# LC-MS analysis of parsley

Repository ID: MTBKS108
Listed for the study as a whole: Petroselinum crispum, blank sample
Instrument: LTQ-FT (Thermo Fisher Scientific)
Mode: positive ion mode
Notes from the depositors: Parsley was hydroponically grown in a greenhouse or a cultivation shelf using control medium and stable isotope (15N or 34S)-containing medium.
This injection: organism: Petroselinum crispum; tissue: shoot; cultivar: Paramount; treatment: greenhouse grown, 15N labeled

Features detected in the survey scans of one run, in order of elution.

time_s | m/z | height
2897 | 641.357 | 4.0e4
2897 | 442.048 | 3.5e4
2897 | 641.338 | 3.1e4
2897 | 130.435 | 2.8e4
2897 | 657.179 | 2.4e4
2897 | 381.081 | 2.2e4
2898 | 661.220 | 9.0e4
2898 | 641.389 | 8.7e4
2898 | 526.228 | 8.4e4
2898 | 656.120 | 8.4e4
2898 | 650.040 | 8.0e4
2898 | 661.200 | 7.0e4
2898 | 613.924 | 6.8e4
2898 | 654.312 | 5.7e4
2898 | 480.468 | 5.6e4
2898 | 661.238 | 4.6e4
2898 | 519.115 | 4.2e4
2898 | 442.033 | 4.2e4
2898 | 650.153 | 4.0e4
2898 | 409.288 | 3.9e4
2898 | 789.327 | 3.4e4
2898 | 381.064 | 3.3e4
2898 | 655.106 | 2.4e4
2898 | 693.431 | 2.2e4
2901 | 130.234 | 1.1e5
2901 | 651.079 | 4.4e4
2901 | 325.833 | 4.0e4
2901 | 651.255 | 3.7e4
2901 | 652.201 | 3.1e4
2901 | 409.302 | 2.9e4
2901 | 920.901 | 2.8e4
2901 | 1227.843 | 2.6e4
2901 | 651.021 | 2.6e4
2901 | 650.965 | 2.3e4
2901 | 662.257 | 2.2e4
2902 | 581.631 | 7.5e4
2902 | 526.238 | 7.1e4
2902 | 650.055 | 6.3e4
2902 | 613.944 | 5.9e4
2902 | 690.681 | 4.9e4
2902 | 480.480 | 4.7e4
2902 | 736.723 | 4.6e4
2902 | 1105.062 | 4.5e4
2902 | 651.239 | 4.0e4
2902 | 651.260 | 3.6e4
2902 | 850.061 | 3.3e4
2902 | 872.493 | 2.8e4
2902 | 271.060 | 2.7e4
2902 | 789.348 | 2.6e4
2904 | 552.549 | 5.0e4
2904 | 656.176 | 3.4e4
2904 | 442.042 | 3.0e4
2905 | 480.459 | 3.6e4
2905 | 650.961 | 2.3e4
2907 | 526.223 | 6.1e4
2907 | 652.206 | 2.5e4
2909 | 463.124 | 7.5e4
2909 | 523.349 | 5.3e4
2909 | 1381.290 | 4.9e4
2909 | 1105.046 | 4.3e4
2909 | 480.472 | 3.4e4
2909 | 1227.819 | 2.7e4
2911 | 608.334 | 6.8e4
2911 | 613.930 | 6.0e4
2911 | 552.538 | 5.0e4
2911 | 652.394 | 4.4e4
2911 | 409.294 | 2.4e4
2913 | 636.401 | 1.2e5
2913 | 526.245 | 5.3e4
2913 | 581.638 | 4.6e4
2913 | 581.644 | 4.4e4
2913 | 629.299 | 4.2e4
2913 | 520.316 | 3.4e4
2913 | 680.409 | 3.2e4
2913 | 613.325 | 2.5e4
2913 | 573.317 | 2.2e4
2915 | 636.383 | 2.4e4
2917 | 736.694 | 3.5e4
2917 | 552.527 | 3.2e4
2917 | 787.363 | 2.9e4
2919 | 581.604 | 5.3e4
2919 | 526.215 | 5.0e4
2919 | 650.025 | 4.5e4
2919 | 690.650 | 3.6e4
2919 | 850.024 | 2.4e4
2922 | 526.207 | 4.9e4
2922 | 581.596 | 4.8e4
2922 | 650.015 | 4.2e4
2922 | 613.905 | 3.1e4
2922 | 480.450 | 3.0e4
2922 | 643.217 | 2.7e4
2922 | 690.637 | 2.4e4
2922 | 507.187 | 2.4e4
2924 | 548.235 | 1.0e5
2926 | 535.109 | 4.6e4
2926 | 613.929 | 3.4e4
2929 | 435.206 | 4.9e4
2929 | 183.086 | 4.3e4
2929 | 755.484 | 3.4e4
2929 | 721.199 | 3.3e4
2929 | 510.255 | 2.2e4
2931 | 754.482 | 8.6e4
2931 | 710.455 | 4.1e4
2933 | 557.151 | 2.6e4
2934 | 463.124 | 8.0e4
2934 | 136.237 | 2.6e4
2936 | 399.165 | 1.0e5
2936 | 462.234 | 7.8e4
2936 | 480.457 | 2.9e4
2938 | 293.128 | 2.3e4
2940 | 627.324 | 1.1e5
2940 | 644.351 | 3.4e4
2940 | 492.245 | 2.2e4
2942 | 480.471 | 2.5e4
2944 | 673.325 | 5.0e4
2946 | 680.427 | 7.1e4
2946 | 564.342 | 3.1e4
2948 | 581.623 | 5.3e4
2948 | 650.047 | 5.0e4
2948 | 526.232 | 4.9e4
2948 | 613.935 | 4.1e4
2948 | 652.355 | 4.1e4
2948 | 690.676 | 3.7e4
2948 | 480.475 | 3.4e4
2948 | 552.543 | 3.1e4
2948 | 409.296 | 2.2e4
2950 | 518.224 | 4.2e4
2950 | 526.206 | 3.7e4
2950 | 680.408 | 2.8e4
2950 | 552.517 | 2.5e4
2951 | 650.023 | 4.1e4
2951 | 581.594 | 3.6e4
2951 | 736.689 | 3.1e4
2951 | 690.647 | 3.0e4
2951 | 480.451 | 2.8e4
2954 | 526.238 | 6.0e4
2954 | 581.630 | 5.6e4
2954 | 650.057 | 4.9e4
2954 | 1365.345 | 3.7e4
2954 | 552.550 | 3.5e4
2954 | 442.039 | 2.5e4
2955 | 681.179 | 1.2e5
2955 | 1361.238 | 5.7e4
2955 | 798.508 | 4.4e4
2955 | 136.237 | 3.7e4
2955 | 613.904 | 2.7e4
2955 | 549.125 | 2.4e4
2955 | 552.525 | 2.3e4
2957 | 681.110 | 2.8e4
2957 | 565.120 | 2.7e4
2957 | 681.100 | 2.2e4
2959 | 1381.257 | 3.6e4
2959 | 736.703 | 3.5e4
2959 | 690.660 | 3.3e4
2959 | 480.463 | 3.2e4
2959 | 1105.019 | 2.6e4
2961 | 523.349 | 7.0e4
2961 | 683.243 | 3.9e4
2961 | 700.210 | 3.2e4
2961 | 467.096 | 2.8e4
2961 | 466.265 | 2.5e4
2961 | 451.122 | 2.2e4
2963 | 474.198 | 5.3e4
2963 | 488.177 | 3.8e4
2963 | 728.345 | 3.4e4
2963 | 460.312 | 2.7e4
2963 | 643.216 | 2.6e4
2963 | 480.467 | 2.6e4
2963 | 677.194 | 2.3e4
2965 | 874.300 | 9.3e4
2965 | 393.118 | 8.8e4
2965 | 464.250 | 3.6e4
2967 | 581.600 | 4.4e4
2967 | 480.456 | 3.0e4
2967 | 467.096 | 2.4e4
2969 | 613.913 | 3.2e4
2971 | 696.376 | 2.5e4
2973 | 183.086 | 3.6e4
2973 | 331.195 | 2.9e4
2973 | 538.359 | 2.9e4
2973 | 521.333 | 2.2e4
2975 | 717.350 | 3.7e4
2975 | 339.708 | 2.5e4
2975 | 510.255 | 2.2e4
2975 | 724.453 | 2.2e4
2977 | 651.137 | 1.1e5
2981 | 1417.321 | 1.0e5
2981 | 608.368 | 3.3e4
2981 | 581.622 | 3.2e4
2981 | 613.937 | 2.4e4
2981 | 436.218 | 2.3e4
2983 | 681.271 | 6.6e4
2987 | 1165.291 | 3.1e4
2987 | 535.146 | 2.2e4
2989 | 607.167 | 4.4e4
2989 | 425.093 | 3.6e4
2989 | 183.086 | 3.4e4
2989 | 581.639 | 3.0e4
2989 | 526.245 | 2.6e4
2989 | 650.060 | 2.3e4
2991 | 513.161 | 2.5e4
2993 | 584.256 | 7.1e4
2993 | 1387.308 | 7.0e4
2993 | 737.100 | 4.7e4
2993 | 504.281 | 2.2e4
2995 | 530.188 | 5.0e4
2995 | 995.306 | 4.9e4
2995 | 440.249 | 3.5e4
2995 | 581.622 | 3.5e4
2995 | 650.045 | 3.1e4
2995 | 476.250 | 2.2e4
2995 | 480.472 | 2.2e4
2997 | 613.928 | 2.6e4
2997 | 510.255 | 2.4e4
2997 | 483.135 | 2.3e4
2999 | 545.203 | 4.2e4
2999 | 654.298 | 3.0e4
2999 | 1381.286 | 2.2e4
3001 | 467.268 | 2.7e4
3001 | 480.466 | 2.3e4
3001 | 690.662 | 2.2e4
3003 | 361.722 | 7.6e4
3003 | 379.240 | 4.8e4
3003 | 353.208 | 4.2e4
3003 | 705.410 | 4.2e4
3003 | 761.377 | 2.4e4
3005 | 565.156 | 4.1e4
3005 | 1301.309 | 3.6e4
3005 | 183.086 | 3.6e4
3007 | 504.338 | 5.0e4
3009 | 609.349 | 3.5e4
3011 | 449.239 | 7.4e4
3011 | 317.196 | 3.3e4
3011 | 652.394 | 2.5e4
3011 | 914.497 | 2.3e4
3013 | 486.255 | 6.5e4
3013 | 464.250 | 4.4e4
3013 | 398.239 | 2.7e4
3013 | 474.161 | 2.2e4
3015 | 462.234 | 8.1e4
3015 | 730.351 | 7.2e4
3015 | 538.359 | 3.2e4
3015 | 521.333 | 3.1e4
3015 | 613.908 | 2.3e4
3017 | 581.628 | 2.5e4
3017 | 535.109 | 2.3e4
3019 | 553.156 | 4.1e4
3019 | 607.167 | 3.8e4
3021 | 683.386 | 3.0e4
3021 | 526.236 | 2.2e4
3025 | 401.253 | 6.2e4
3025 | 650.029 | 2.5e4
3027 | 383.735 | 6.8e4
3027 | 649.999 | 3.0e4
3027 | 375.221 | 3.0e4
3027 | 483.187 | 2.9e4
3027 | 425.093 | 2.7e4
3027 | 510.255 | 2.5e4
3030 | 436.218 | 4.4e4
3030 | 440.249 | 2.6e4
3030 | 650.011 | 2.4e4
3030 | 1199.276 | 2.3e4
3030 | 500.213 | 2.2e4
3032 | 526.217 | 3.0e4
3032 | 1381.243 | 2.5e4
3033 | 581.605 | 3.0e4
3033 | 103.825 | 2.2e4
3035 | 581.581 | 3.7e4
3035 | 649.999 | 3.6e4
3035 | 1285.275 | 3.6e4
3035 | 526.194 | 3.5e4
3035 | 613.891 | 3.2e4
3035 | 736.663 | 2.7e4
3035 | 690.623 | 2.6e4
3035 | 480.438 | 2.4e4
3035 | 552.503 | 2.2e4
3040 | 183.086 | 3.7e4
3041 | 581.599 | 3.0e4
3041 | 526.210 | 2.9e4
3041 | 650.020 | 2.8e4
3041 | 613.915 | 2.4e4
3043 | 459.223 | 4.9e4
3043 | 559.145 | 3.6e4
3043 | 665.375 | 2.2e4
3045 | 548.365 | 6.1e4
3045 | 594.183 | 2.5e4
3047 | 707.219 | 2.4e4
3047 | 534.219 | 2.2e4
3049 | 572.255 | 6.5e4
3049 | 405.748 | 4.9e4
3049 | 763.245 | 2.3e4
3051 | 828.499 | 7.9e4
3051 | 423.266 | 7.7e4
3051 | 711.193 | 7.7e4
3051 | 476.176 | 3.8e4
3051 | 397.234 | 2.7e4
3051 | 581.616 | 2.6e4
3051 | 710.400 | 2.3e4
3057 | 650.035 | 2.2e4
3059 | 462.234 | 6.8e4
3059 | 183.086 | 3.5e4
3059 | 464.249 | 2.5e4
3064 | 442.265 | 4.4e4
3064 | 402.176 | 2.4e4
3066 | 525.197 | 5.7e4
3066 | 581.600 | 2.9e4
3068 | 1067.232 | 1.1e5
3068 | 1199.276 | 6.8e4
3068 | 549.092 | 2.8e4
3070 | 581.587 | 3.5e4
3070 | 526.201 | 3.4e4
3070 | 650.012 | 3.1e4
3070 | 454.265 | 2.6e4
3070 | 501.145 | 2.5e4
3070 | 690.640 | 2.4e4
3070 | 480.446 | 2.2e4
3072 | 654.297 | 1.1e5
3072 | 696.215 | 4.8e4
3072 | 483.135 | 4.4e4
3072 | 872.525 | 3.1e4
3072 | 613.903 | 2.6e4
3074 | 445.279 | 4.3e4
3074 | 427.761 | 2.6e4
3076 | 754.426 | 3.4e4
3076 | 680.274 | 3.2e4
3076 | 183.086 | 3.1e4
3076 | 697.266 | 2.6e4
3080 | 592.391 | 7.6e4
3080 | 819.212 | 6.5e4
3080 | 693.167 | 3.0e4
3080 | 565.119 | 2.2e4
3084 | 596.256 | 5.0e4
3088 | 442.265 | 3.2e4
3088 | 471.204 | 3.0e4
3090 | 526.211 | 2.3e4
3092 | 549.160 | 1.1e5
3092 | 526.191 | 2.4e4
3094 | 467.293 | 2.4e4
3096 | 779.204 | 6.8e4
3096 | 593.208 | 5.8e4
3096 | 611.219 | 2.9e4
3096 | 581.575 | 2.5e4
3096 | 575.197 | 2.3e4
3096 | 650.000 | 2.2e4
3100 | 696.214 | 5.2e4
3100 | 798.452 | 3.1e4
3102 | 183.086 | 3.5e4
3102 | 851.261 | 2.3e4
3104 | 436.218 | 2.5e4
3106 | 857.214 | 8.7e4
3106 | 443.155 | 4.8e4
3108 | 425.144 | 5.6e4
3110 | 476.176 | 3.1e4
3110 | 486.291 | 2.6e4
3112 | 636.417 | 6.7e4
3121 | 592.391 | 4.3e4
3121 | 842.479 | 2.6e4
3125 | 631.203 | 7.4e4
3125 | 666.240 | 2.7e4
3127 | 512.271 | 4.1e4
3129 | 914.498 | 6.1e4
3131 | 1299.328 | 2.8e4
3131 | 581.604 | 2.5e4
3131 | 650.026 | 2.3e4
3131 | 526.214 | 2.3e4
3133 | 526.207 | 2.2e4
3135 | 526.183 | 2.2e4
3135 | 649.986 | 2.2e4
3137 | 596.256 | 3.7e4
3139 | 680.443 | 4.9e4
3139 | 460.181 | 2.6e4
3139 | 452.269 | 2.5e4
3139 | 581.596 | 2.3e4
3139 | 1045.247 | 2.3e4
3148 | 636.417 | 6.9e4
3148 | 183.086 | 3.4e4
3156 | 821.229 | 3.0e4
3158 | 474.282 | 2.6e4
3160 | 531.252 | 6.5e4
3160 | 559.145 | 3.1e4
3160 | 1077.251 | 2.9e4
3163 | 665.172 | 7.2e4
3163 | 902.272 | 2.3e4
3165 | 637.177 | 5.0e4
3165 | 724.469 | 3.7e4
3165 | 371.251 | 2.3e4
3169 | 793.219 | 6.4e4
3174 | 680.443 | 5.6e4
3174 | 1111.813 | 5.3e4
3174 | 1111.564 | 2.4e4
3176 | 1112.063 | 6.4e4
3176 | 641.150 | 5.3e4
3176 | 496.295 | 2.4e4
3180 | 781.219 | 4.8e4
3183 | 723.177 | 3.7e4
3187 | 183.086 | 3.6e4
3189 | 637.176 | 8.1e4
3189 | 849.245 | 7.4e4
3196 | 783.235 | 2.8e4
3198 | 724.469 | 4.2e4
